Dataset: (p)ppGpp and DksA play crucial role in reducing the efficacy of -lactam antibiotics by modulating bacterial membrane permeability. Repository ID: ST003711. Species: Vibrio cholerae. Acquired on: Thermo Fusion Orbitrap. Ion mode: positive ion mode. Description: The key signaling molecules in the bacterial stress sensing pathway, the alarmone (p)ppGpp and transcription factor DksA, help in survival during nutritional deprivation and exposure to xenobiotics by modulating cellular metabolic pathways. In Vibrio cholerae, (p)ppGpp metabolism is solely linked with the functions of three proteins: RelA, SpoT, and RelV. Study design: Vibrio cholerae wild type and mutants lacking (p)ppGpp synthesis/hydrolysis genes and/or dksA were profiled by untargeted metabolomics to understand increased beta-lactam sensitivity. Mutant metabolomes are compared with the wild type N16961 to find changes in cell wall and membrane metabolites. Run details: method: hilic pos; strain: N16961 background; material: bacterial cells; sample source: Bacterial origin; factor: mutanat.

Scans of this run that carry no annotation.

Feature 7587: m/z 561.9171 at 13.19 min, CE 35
strong (>30%): 176.876 100.915 417.368 377.162 255.954 271.007 242.200 106.132 143.149

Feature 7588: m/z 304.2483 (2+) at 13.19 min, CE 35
strong (>30%): 111.117 69.070
medium (5-30%): 199.170 112.896 114.893 433.982 233.953 168.813 117.227 430.101

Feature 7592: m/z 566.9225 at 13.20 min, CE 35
strong (>30%): 149.993 176.876 150.000 149.966 230.837 150.007 145.187 91.998 56.980 191.115

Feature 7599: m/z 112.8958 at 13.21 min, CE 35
strong (>30%): 112.896 50.940 65.912

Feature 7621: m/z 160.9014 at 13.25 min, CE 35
strong (>30%): 160.902 92.585 69.514 154.425 77.809 126.351 59.604 51.311 81.443

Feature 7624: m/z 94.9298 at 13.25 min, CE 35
strong (>30%): 83.446 79.214 64.229 52.202

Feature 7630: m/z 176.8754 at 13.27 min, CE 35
strong (>30%): 176.876
medium (5-30%): 54.967 155.196 83.999

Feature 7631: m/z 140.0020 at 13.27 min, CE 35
strong (>30%): 69.034 55.058

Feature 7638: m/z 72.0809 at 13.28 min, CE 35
strong (>30%): 72.081
medium (5-30%): 56.072 68.858

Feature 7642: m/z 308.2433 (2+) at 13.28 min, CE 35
strong (>30%): 57.034 176.876 59.049 157.122
medium (5-30%): 583.449 99.221 473.609 209.752 141.850 285.941

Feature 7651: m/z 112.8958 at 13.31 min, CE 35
strong (>30%): 65.077 70.953 95.119

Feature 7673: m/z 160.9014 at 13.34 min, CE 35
strong (>30%): 160.902 52.969 66.073 153.980 54.071 53.036 91.066 76.945 102.977 93.040

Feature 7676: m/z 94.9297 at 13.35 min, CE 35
strong (>30%): 65.594 65.538 59.220 89.683 59.537 74.856

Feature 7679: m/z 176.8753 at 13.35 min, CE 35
strong (>30%): 176.876
medium (5-30%): 165.094 90.380 149.555 154.314 55.836 70.960 93.617 98.377 122.668

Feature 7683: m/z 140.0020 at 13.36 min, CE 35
strong (>30%): 69.034 98.976 74.976

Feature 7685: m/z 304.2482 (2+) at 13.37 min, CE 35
strong (>30%): 111.117 69.070
medium (5-30%): 199.170 112.896 114.893 478.659 125.039 179.499 294.809 252.633

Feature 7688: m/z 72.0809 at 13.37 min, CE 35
strong (>30%): 72.081
medium (5-30%): 51.728 53.243 63.051 52.247

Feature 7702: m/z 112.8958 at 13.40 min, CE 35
strong (>30%): 92.908 60.477 55.228 53.547 52.339 54.114 81.111 53.672

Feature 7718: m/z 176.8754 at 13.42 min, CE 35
strong (>30%): 176.876
medium (5-30%): 133.022 113.132 116.986 54.072 123.937

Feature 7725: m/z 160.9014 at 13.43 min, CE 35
strong (>30%): 160.902 62.093 152.173 138.974 82.042

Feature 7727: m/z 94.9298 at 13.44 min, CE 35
strong (>30%): 68.758 55.225 73.106 84.310 60.457 59.523 52.799 62.277 52.303

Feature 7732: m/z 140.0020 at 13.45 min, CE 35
strong (>30%): 69.034 121.933 52.949

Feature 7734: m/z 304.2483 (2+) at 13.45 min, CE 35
strong (>30%): 111.117 69.070
medium (5-30%): 199.170 173.546 112.896 74.984 259.576 541.674 525.690 238.314

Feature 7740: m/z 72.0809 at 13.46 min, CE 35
strong (>30%): 72.081 53.889 69.005
medium (5-30%): 56.478 65.574

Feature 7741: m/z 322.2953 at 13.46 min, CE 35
strong (>30%): 89.060 112.896 160.902 114.893
medium (5-30%): 184.159 165.113 113.030 118.067 180.103 129.113

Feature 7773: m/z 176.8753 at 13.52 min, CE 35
strong (>30%): 176.876 173.546
medium (5-30%): 62.630 73.506 103.279 142.375 146.736 55.701

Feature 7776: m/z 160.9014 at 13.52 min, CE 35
strong (>30%): 160.902 100.601 94.767 65.065 62.073 71.780 53.476

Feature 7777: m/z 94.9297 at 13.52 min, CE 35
strong (>30%): 60.894 90.940 75.896

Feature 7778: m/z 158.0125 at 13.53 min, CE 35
strong (>30%): 98.976 131.699 87.271 119.823 86.519

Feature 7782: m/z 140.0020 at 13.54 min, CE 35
strong (>30%): 69.034
medium (5-30%): 119.636 62.469

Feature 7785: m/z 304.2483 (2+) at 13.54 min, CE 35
strong (>30%): 111.117 69.070
medium (5-30%): 199.170 112.896 105.303 114.893 502.370 119.255 551.049 431.916

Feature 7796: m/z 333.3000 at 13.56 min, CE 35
strong (>30%): 149.991 176.875 59.049 149.998 98.942 59.021 89.961 147.852 129.127

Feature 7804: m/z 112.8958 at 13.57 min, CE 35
strong (>30%): 112.896 72.010 111.133 78.913

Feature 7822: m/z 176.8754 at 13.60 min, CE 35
strong (>30%): 176.876
medium (5-30%): 74.991 61.072 72.052 59.070

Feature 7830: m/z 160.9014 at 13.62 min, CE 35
strong (>30%): 160.902 149.993 150.006 149.966 149.999 141.850

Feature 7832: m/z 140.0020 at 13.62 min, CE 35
strong (>30%): 69.034 59.923 98.992 122.971 56.003

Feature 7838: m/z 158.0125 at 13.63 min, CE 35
strong (>30%): 155.298 76.824 57.880 59.210 125.401 140.416 75.619 65.293 81.699 79.304

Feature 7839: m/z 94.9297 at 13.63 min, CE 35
strong (>30%): 55.070

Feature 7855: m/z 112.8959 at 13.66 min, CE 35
strong (>30%): 81.852 83.807 77.855 101.625

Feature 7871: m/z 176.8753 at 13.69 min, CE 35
strong (>30%): 176.876 173.547
medium (5-30%): 52.883 61.946 58.873 149.202 62.597 107.749 114.889 53.858

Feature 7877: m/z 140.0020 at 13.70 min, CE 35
strong (>30%): 69.034 58.711 86.347 80.866 62.765
medium (5-30%): 77.301 137.235 61.673 69.483

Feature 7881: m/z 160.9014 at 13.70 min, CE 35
strong (>30%): 160.901 127.898 98.081 101.969

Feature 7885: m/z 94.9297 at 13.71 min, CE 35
strong (>30%): 59.678 82.070 90.140 63.843

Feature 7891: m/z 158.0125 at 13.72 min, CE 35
strong (>30%): 85.032 85.770 76.454 63.685 114.263 66.818

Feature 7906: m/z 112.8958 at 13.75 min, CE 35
strong (>30%): 51.004 95.699 105.741 72.332 61.341 61.281

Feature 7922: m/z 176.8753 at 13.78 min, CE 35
strong (>30%): 176.876
medium (5-30%): 65.109 72.761 82.471 98.395 143.339 152.730 57.188 103.240 88.940

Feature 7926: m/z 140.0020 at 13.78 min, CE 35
strong (>30%): 69.034 121.122 67.772 91.549 82.556 109.352 95.374 89.468

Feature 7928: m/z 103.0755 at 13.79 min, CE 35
strong (>30%): 86.097 93.481

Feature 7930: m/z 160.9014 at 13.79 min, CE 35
strong (>30%): 160.902 72.081 53.036 124.128 137.903

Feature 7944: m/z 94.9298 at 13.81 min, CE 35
strong (>30%): 53.368 64.450 63.815 63.238

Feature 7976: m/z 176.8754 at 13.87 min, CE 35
strong (>30%): 176.876
medium (5-30%): 64.257 75.366 142.988 50.357 64.202 115.107 121.637

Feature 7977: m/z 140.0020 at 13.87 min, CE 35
strong (>30%): 69.034
medium (5-30%): 82.863 65.312 53.251 106.132 60.162 57.753

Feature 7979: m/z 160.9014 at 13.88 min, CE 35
strong (>30%): 160.902 76.899 115.939 69.981

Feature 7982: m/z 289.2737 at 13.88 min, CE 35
strong (>30%): 57.070 112.896 59.049 127.131 53.029 85.102 84.081

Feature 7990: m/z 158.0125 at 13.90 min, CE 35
strong (>30%): 146.058 62.037

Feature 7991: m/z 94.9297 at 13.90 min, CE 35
strong (>30%): 59.450 62.589 51.809 60.830 55.802 81.774 67.506 78.749 91.079 85.464

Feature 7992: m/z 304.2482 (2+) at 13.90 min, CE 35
strong (>30%): 111.117 69.070
medium (5-30%): 199.170 112.896 114.894 55.054 275.884 146.211 277.517 541.557

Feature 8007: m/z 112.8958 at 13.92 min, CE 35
strong (>30%): 112.896 104.894 63.028

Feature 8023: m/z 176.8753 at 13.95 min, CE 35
strong (>30%): 176.876
medium (5-30%): 173.189 116.020 111.152

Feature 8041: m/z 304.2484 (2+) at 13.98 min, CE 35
strong (>30%): 111.117 69.070
medium (5-30%): 199.169 173.547 112.896 114.894 396.714 119.287 457.505
weak (<5%): 152.845
